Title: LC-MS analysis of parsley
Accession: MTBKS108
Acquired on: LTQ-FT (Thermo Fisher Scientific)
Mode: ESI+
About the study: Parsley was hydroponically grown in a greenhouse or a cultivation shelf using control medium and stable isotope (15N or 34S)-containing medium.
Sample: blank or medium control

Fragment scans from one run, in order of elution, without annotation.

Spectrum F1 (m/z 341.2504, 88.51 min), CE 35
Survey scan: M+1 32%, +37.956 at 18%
60-100%: 323.227
5-25%: 247.274 305.296
0-5%: 120.974 135.105 149.094 157.024 169.042 186.951 209.077

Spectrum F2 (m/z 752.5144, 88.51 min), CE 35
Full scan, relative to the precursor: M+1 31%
60-100%: 736.145
5-25%: 277.159 624.182
0-5%: 278.142 310.226 397.167 442.048 516.373 623.297 648.214 692.154

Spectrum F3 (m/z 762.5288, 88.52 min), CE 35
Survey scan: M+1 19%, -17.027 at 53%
60-100%: 323.035 462.760 499.542 503.723 660.528 744.480
25-60%: 228.249 329.285 436.296 468.791 482.230 501.487 576.411 589.030 634.136 684.740 687.090 724.132

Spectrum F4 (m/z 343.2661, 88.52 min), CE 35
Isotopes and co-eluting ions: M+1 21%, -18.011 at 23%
60-100%: 325.165
0-5%: 109.064 210.984 247.308 249.267 297.357 307.352

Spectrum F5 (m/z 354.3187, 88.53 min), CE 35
60-100%: 313.235
25-60%: 331.052 336.285
5-25%: 295.228
0-5%: 337.323

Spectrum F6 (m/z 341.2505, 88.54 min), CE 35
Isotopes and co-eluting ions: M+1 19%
60-100%: 323.230
5-25%: 247.241 305.338
0-5%: 121.028 135.064 173.023 296.267 299.223 313.165

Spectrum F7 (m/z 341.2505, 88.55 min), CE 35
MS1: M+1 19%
60-100%: 325.246
5-25%: 307.215
0-5%: 108.916 123.017 249.206 255.136 301.205

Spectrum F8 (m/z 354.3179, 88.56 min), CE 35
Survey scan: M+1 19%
60-100%: 313.264
25-60%: 331.001 336.260
0-5%: 295.316 337.140

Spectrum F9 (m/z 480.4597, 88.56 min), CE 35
60-100%: 423.258 462.377 463.427
25-60%: 309.949 439.095 444.900
5-25%: 164.940 235.945 317.272 364.407 367.251 378.976 381.247 394.305 420.268 421.493 422.199 424.391

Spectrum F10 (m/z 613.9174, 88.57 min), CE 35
60-100%: 595.354
25-60%: 283.197 318.373 439.084 483.232 567.464 581.680 596.014
5-25%: 296.988 323.133 399.260 425.359 442.081 481.340 539.166 550.680 564.092 576.998

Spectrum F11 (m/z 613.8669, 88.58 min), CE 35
60-100%: 595.218 596.532
25-60%: 240.768 354.347 423.159 442.260 514.657 525.780 553.165 555.357 570.455
5-25%: 318.362 435.244 445.207 481.216 495.303 542.516 581.492

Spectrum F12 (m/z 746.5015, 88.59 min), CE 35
60-100%: 396.003 572.495 616.661 669.271 674.714 686.367 700.223 710.672 728.335 729.685
25-60%: 325.330 360.231 433.471 454.269 476.580 532.601 629.490 728.946

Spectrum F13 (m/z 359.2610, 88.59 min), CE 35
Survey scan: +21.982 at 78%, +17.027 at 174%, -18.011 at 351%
60-100%: 341.311
25-60%: 251.256
5-25%: 133.055 149.171 233.262 247.149 290.700 299.221 313.205
0-5%: 194.203 271.053 277.131 287.178 315.167 318.206 327.201 342.296 345.116

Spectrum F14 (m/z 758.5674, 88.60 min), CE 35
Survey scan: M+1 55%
60-100%: 281.003 433.003 701.397 722.680 740.387
25-60%: 286.919 331.097 451.235 502.537 523.561 543.179 582.135 586.164 592.305 614.430 646.069 730.749 735.634

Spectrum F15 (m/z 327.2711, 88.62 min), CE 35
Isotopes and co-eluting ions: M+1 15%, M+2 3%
60-100%: 311.183
5-25%: 130.985 137.074 142.931 174.873 183.036 228.272 250.836 252.918 255.161 283.023 293.127 297.220 312.059
0-5%: 181.009 197.131 229.212 284.090

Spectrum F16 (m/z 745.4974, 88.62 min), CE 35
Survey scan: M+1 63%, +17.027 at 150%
60-100%: 727.661
25-60%: 573.543
5-25%: 229.173 307.166 367.110 419.082 429.415 529.377 587.539 617.303 625.688 633.181 653.296 665.417 670.075 683.425 687.712 699.167

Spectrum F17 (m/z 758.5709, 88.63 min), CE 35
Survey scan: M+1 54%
60-100%: 740.184
25-60%: 502.347 722.875 741.401
5-25%: 227.068 281.337 293.208 324.819 421.841 453.260 485.211 496.283 508.495 525.516 568.469 682.715 701.424 742.341

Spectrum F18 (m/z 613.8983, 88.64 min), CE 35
60-100%: 553.344 595.523 596.363
25-60%: 318.279 324.799 369.372 525.267 539.639 594.899
5-25%: 235.136 357.316 421.369 453.340 551.213 559.443 560.336 577.430 582.646

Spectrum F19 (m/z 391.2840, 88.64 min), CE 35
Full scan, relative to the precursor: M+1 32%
60-100%: 148.871 374.318
25-60%: 149.962
5-25%: 120.142 168.046 183.088 241.289 279.001 280.059 293.217 314.941 331.695 343.075 346.998 356.923 365.040 375.062 375.869

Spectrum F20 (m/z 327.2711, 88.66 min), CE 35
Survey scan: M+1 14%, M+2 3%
60-100%: 311.184
5-25%: 181.069 229.114 250.886 253.004 255.102 283.315 312.077
0-5%: 136.914 138.983 157.098 174.962 183.108 199.145 214.061 284.212 297.196 309.288

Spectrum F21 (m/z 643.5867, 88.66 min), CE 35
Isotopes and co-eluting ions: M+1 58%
60-100%: 625.203
25-60%: 323.063 353.140 395.271 437.805 455.499 484.417 513.194 525.205 539.687 567.390 569.229 597.619 608.078
5-25%: 314.234 439.211 443.318 557.288

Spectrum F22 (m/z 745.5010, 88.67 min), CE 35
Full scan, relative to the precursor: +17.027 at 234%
60-100%: 573.748
25-60%: 279.347 603.225 727.273 736.985
5-25%: 341.102 371.068 397.963 421.249 517.376 543.639 571.147 615.307 629.636 687.378 692.549 695.503 733.047

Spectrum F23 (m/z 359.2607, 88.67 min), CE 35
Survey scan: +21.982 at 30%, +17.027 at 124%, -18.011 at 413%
60-100%: 341.369
5-25%: 251.208 313.196 340.704
0-5%: 123.064 128.916 135.003 253.208 254.937 271.099 312.380 318.161 323.036 324.267 328.163

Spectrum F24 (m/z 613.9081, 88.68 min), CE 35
60-100%: 295.124 318.187 483.244 596.186
25-60%: 309.138 311.344 337.316 367.001 383.142 423.264 481.332 511.308 525.938 539.196 539.807 553.481 577.544 595.348

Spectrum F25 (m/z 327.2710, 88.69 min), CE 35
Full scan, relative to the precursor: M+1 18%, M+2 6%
60-100%: 311.208
25-60%: 252.993
5-25%: 174.933 197.134 249.286 250.957 255.228 269.284 283.169
0-5%: 131.042 157.036 176.885 183.086 229.096 235.032 287.794 293.135 312.254

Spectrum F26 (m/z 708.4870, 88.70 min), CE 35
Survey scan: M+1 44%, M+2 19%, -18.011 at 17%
60-100%: 691.350
5-25%: 277.215 646.831 690.534
0-5%: 321.138 353.101 397.399 435.264 579.179 603.455 648.423 662.343 665.228

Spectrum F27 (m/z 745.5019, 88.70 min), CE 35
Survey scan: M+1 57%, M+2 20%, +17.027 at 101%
60-100%: 311.228 573.230 726.976 727.796
25-60%: 386.407 407.000 425.365 479.269 531.536 571.331 572.107 599.466 616.854 637.406 671.378 685.339 701.805 728.811

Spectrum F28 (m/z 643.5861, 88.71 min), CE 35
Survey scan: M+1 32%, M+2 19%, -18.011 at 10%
60-100%: 511.220 625.058 626.016
25-60%: 238.901 280.978 341.321 371.272 405.331 427.429 441.473 481.659 487.283 513.422 555.370 563.319 571.390 583.540 585.607

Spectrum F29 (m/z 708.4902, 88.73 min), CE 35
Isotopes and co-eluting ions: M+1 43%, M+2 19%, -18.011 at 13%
60-100%: 691.230
5-25%: 277.207 321.092 647.207
0-5%: 253.281 265.060 299.245 309.035 353.188 579.131 603.371

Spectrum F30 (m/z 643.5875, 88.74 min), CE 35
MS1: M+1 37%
60-100%: 625.462
25-60%: 261.162 367.115 511.210
5-25%: 253.178 267.278 295.338 309.154 339.359 341.235 455.170 511.914 513.324 526.170 569.446 583.172 597.368 599.421

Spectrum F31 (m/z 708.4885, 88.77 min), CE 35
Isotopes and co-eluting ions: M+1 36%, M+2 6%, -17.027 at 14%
60-100%: 691.377
5-25%: 277.169 579.133 690.751
0-5%: 309.100 321.144 353.121 441.286 603.267 647.291

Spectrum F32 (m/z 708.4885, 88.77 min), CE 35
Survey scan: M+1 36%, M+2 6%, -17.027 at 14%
60-100%: 691.440 692.247
25-60%: 597.570
5-25%: 264.961 277.328 321.216 579.379
0-5%: 221.061 319.327 352.152 353.145 495.187 517.098 603.130 647.447 648.479 649.354 668.509

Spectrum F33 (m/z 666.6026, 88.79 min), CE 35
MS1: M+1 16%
60-100%: 648.476
25-60%: 592.496 606.345
5-25%: 203.044 348.268 370.842 380.997 412.286 479.441 508.570 565.544 573.693 576.630 588.366 605.689 608.544 620.233 630.025

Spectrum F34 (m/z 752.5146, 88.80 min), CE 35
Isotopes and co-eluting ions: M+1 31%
60-100%: 735.338
5-25%: 277.261 647.243
0-5%: 233.067 264.917 321.074 353.237 485.133 616.743 622.995 692.360 720.935 733.939

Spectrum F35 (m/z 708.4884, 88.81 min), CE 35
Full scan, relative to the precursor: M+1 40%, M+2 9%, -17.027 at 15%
60-100%: 692.238
25-60%: 597.587 691.236
5-25%: 277.275 579.292 580.299
0-5%: 233.233 278.166 309.089 321.063 491.204 492.106 603.339 604.453 647.751 648.465 649.441 651.453

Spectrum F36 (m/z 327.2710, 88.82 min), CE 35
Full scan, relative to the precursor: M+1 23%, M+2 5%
60-100%: 310.219
5-25%: 214.101 216.004 228.138 230.099 234.057 250.216 282.263 292.340
0-5%: 128.966 154.164 156.059 215.133 229.200 233.238 249.165 297.272 311.091

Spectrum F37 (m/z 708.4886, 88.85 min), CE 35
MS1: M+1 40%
60-100%: 692.313
25-60%: 597.488 691.209
5-25%: 277.195 579.274
0-5%: 278.188 279.217 321.063 322.270 365.041 541.254 580.308 647.294

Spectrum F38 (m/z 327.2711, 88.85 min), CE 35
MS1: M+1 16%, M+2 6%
60-100%: 310.166
5-25%: 214.156 228.168 250.256 292.146
0-5%: 129.905 142.993 215.250 216.204 229.228 233.154 233.998 250.913 252.208 282.188 297.314 311.234

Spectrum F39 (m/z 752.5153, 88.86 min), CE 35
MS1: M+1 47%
60-100%: 735.347
5-25%: 221.017 277.256 353.126 397.023 622.692 647.398 653.711 691.316 699.046 734.667
0-5%: 265.053 309.134 320.984 323.358 419.157 441.292 471.378

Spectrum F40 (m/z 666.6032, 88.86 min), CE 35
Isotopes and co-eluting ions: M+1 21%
60-100%: 648.573
5-25%: 311.263 320.373 410.231 438.309 492.412 493.373 506.345 535.425 536.456 544.500 566.456 591.162 592.641 606.352 609.916 612.313 631.203

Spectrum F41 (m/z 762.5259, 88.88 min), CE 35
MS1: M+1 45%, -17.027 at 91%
60-100%: 498.397 666.637 744.432
25-60%: 283.286 308.291 352.057 457.283 522.542 564.351 575.688 586.341 612.559 630.479 662.189 662.993 667.377 678.578 702.721

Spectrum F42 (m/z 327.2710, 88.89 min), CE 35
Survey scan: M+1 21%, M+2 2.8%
60-100%: 310.177
5-25%: 214.082 234.136 250.190 292.333
0-5%: 130.042 143.070 153.073 215.115 216.061 228.100 230.171 232.994 249.188 282.213 297.117 300.192 311.148

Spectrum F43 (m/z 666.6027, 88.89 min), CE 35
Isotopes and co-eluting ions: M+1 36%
60-100%: 648.343
25-60%: 553.349 592.518 649.409
5-25%: 316.020 366.724 423.108 452.326 454.447 489.099 532.230 552.553 554.303 568.687 578.555 606.508 610.306 630.309

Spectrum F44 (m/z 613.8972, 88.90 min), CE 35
60-100%: 318.330
5-25%: 247.181 295.228 337.189 381.379 399.378 442.662 455.318 525.403 532.423 553.532 560.078 567.364 569.226 576.637 577.611 595.288 596.511

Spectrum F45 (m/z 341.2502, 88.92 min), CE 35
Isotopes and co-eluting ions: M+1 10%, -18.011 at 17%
60-100%: 323.232
5-25%: 296.226 305.227
0-5%: 121.059 134.974 142.985 157.100 173.055 183.123 208.985 247.246 299.233

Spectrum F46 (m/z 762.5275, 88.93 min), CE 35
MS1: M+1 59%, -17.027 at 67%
60-100%: 281.143 291.062 404.429 420.288 448.804 480.432 573.706 631.169 713.158 733.014 743.138
25-60%: 482.178 533.600 648.463 672.254 700.513 709.494 744.265

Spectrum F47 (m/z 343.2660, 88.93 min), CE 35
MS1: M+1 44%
60-100%: 325.231
5-25%: 307.329
0-5%: 123.058 137.068 211.134 249.262 255.185 297.062 301.250 326.152

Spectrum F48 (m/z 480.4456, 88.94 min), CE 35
60-100%: 462.315
25-60%: 463.110
5-25%: 139.140 203.002 239.085 319.247 323.053 333.222 336.330 379.985 392.222 419.176 420.352 422.341 423.297 444.243 445.304 449.474

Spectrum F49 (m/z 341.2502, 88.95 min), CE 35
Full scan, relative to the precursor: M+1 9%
60-100%: 323.318
0-5%: 121.062 169.032 173.023 186.993 197.097 247.269 296.258 305.301

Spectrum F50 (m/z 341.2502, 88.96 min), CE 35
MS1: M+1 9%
60-100%: 325.256
5-25%: 307.158
0-5%: 109.055 123.032 124.919 185.162 211.143 247.175 249.265 255.128 297.131 298.178 326.313

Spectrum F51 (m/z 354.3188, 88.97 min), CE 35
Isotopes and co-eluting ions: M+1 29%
60-100%: 313.251
25-60%: 330.964 336.326
5-25%: 295.130
0-5%: 267.204 278.286

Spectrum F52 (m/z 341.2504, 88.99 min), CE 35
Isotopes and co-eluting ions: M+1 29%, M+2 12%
60-100%: 323.209
5-25%: 296.293
0-5%: 121.081 143.005 156.966 173.159 245.093 247.274 305.314

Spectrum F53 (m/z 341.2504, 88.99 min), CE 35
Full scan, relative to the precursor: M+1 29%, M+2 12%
60-100%: 325.119
0-5%: 109.129 123.123 249.309 301.134

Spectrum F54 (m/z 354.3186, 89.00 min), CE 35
60-100%: 313.198 336.226
25-60%: 331.275
5-25%: 330.666
0-5%: 129.091 295.232 318.253 337.385

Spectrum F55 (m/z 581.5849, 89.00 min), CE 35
60-100%: 563.266
25-60%: 335.307 493.280 521.245 523.258
5-25%: 281.002 291.318 325.260 326.932 353.174 361.316 367.063 451.403 467.340 479.398 535.314 545.274 564.084

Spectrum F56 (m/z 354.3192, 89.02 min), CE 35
60-100%: 313.185
25-60%: 331.078 336.253
5-25%: 295.234
0-5%: 128.962 337.118

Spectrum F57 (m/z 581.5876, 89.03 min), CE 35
60-100%: 493.349 521.339 563.372
25-60%: 351.354 507.367 564.234
5-25%: 409.164 421.388 423.222 433.420 435.264 449.078 453.446 463.347 523.301 524.250 535.345 545.701

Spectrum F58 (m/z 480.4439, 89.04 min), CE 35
60-100%: 462.194 463.332
25-60%: 185.032 376.311 420.223 421.165 444.747
5-25%: 145.022 165.158 224.131 309.897 350.096 379.075 392.331 434.384 439.368 446.293 456.684

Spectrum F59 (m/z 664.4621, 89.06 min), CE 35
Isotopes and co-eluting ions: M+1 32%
60-100%: 647.315
5-25%: 265.042 277.187 535.097 646.511
0-5%: 309.071 321.059 343.425 364.826 455.294 603.284 604.374 608.259

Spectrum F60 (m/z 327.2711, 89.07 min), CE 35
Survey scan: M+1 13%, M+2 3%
60-100%: 311.144
5-25%: 174.929 197.128 251.091 252.962 255.227 293.279
0-5%: 98.964 109.028 123.039 198.912 229.231 241.181 249.106 271.009 297.350 298.262 312.332

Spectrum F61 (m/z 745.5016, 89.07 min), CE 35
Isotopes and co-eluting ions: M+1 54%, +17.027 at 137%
60-100%: 509.516 539.196 657.686 687.457 727.419
25-60%: 479.086 557.463 558.665 571.389 573.627 595.456 670.107 671.369 685.402 700.259
5-25%: 387.092 521.622 526.964

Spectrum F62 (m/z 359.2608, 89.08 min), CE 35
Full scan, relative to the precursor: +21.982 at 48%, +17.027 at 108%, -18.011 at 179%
60-100%: 341.275
5-25%: 197.139 251.178 265.234 323.165
0-5%: 133.177 159.115 206.886 236.944 247.123 261.164 269.061 270.927 275.284 297.167 313.183 317.325 335.153

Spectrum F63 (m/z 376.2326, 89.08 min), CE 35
60-100%: 358.293 359.114
25-60%: 165.095 224.971 341.252
5-25%: 122.092 125.107 126.834 168.886 192.061 239.221 250.298 301.252 304.211 317.061 340.217 344.308 345.353

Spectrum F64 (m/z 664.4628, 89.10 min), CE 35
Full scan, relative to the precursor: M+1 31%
60-100%: 647.274
5-25%: 277.232 535.161 646.642
0-5%: 220.910 321.151 397.474 541.085 603.260 604.262 608.392

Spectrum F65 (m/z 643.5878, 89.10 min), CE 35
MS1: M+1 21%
60-100%: 321.173 625.198
25-60%: 289.078 357.363 427.405 437.393 481.507 491.579 492.795 555.441 576.386 581.192 582.865 597.305 609.653
5-25%: 327.405 511.359 526.341

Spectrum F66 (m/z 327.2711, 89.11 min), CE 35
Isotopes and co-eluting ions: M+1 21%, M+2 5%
60-100%: 311.155
5-25%: 251.038 253.036 255.077 297.187
0-5%: 97.075 122.934 136.995 170.986 174.940 183.114 193.776 215.093 249.209 269.288 293.206 298.239 311.859

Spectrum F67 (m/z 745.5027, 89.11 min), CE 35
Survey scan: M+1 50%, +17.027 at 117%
60-100%: 727.289
25-60%: 230.804 291.041 313.116 396.680 400.199 411.126 434.106 439.414 463.410 573.218 604.270 615.436 657.114 682.214 685.223 695.708 698.963

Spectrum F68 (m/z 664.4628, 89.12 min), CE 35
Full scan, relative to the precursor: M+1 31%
60-100%: 648.346
25-60%: 647.535
5-25%: 277.317 278.319 321.926 536.300 591.469 604.165
0-5%: 321.193 361.093 479.453 517.561 519.268 523.474 535.329 577.520 605.545 629.467

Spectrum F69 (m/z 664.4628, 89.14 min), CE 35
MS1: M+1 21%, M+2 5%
60-100%: 647.210
5-25%: 277.231 535.222
0-5%: 255.104 321.247 603.260

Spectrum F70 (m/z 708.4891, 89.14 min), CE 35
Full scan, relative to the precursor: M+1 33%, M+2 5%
60-100%: 691.267
5-25%: 277.199 321.176
0-5%: 579.158 603.470 647.298

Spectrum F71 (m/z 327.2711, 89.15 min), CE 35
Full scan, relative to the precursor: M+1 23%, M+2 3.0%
60-100%: 311.211
25-60%: 252.958
5-25%: 137.067 174.992 182.914 196.960 249.128 250.972 255.152 298.278 312.149
0-5%: 141.170 171.120 187.189 228.129 245.144 283.194 294.888

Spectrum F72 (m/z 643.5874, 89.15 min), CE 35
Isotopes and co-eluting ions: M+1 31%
60-100%: 295.282 569.632 582.654 583.453 585.692 599.333 625.190
25-60%: 209.176 267.262 293.118 341.241 383.309 453.330 472.704 525.125 576.275 598.341 626.343

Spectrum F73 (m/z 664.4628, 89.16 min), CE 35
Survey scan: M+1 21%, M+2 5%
60-100%: 648.391
25-60%: 647.537
5-25%: 277.333 278.272
0-5%: 235.030 265.025 309.206 343.971 353.224 365.373 536.254 560.283 577.490 591.420 604.089 605.090 609.270 629.563

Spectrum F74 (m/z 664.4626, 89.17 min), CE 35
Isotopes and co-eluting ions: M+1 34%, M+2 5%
60-100%: 648.266
25-60%: 647.478
0-5%: 277.289 278.234 322.235 419.241 535.342 536.311 560.343 603.365 604.372 607.298
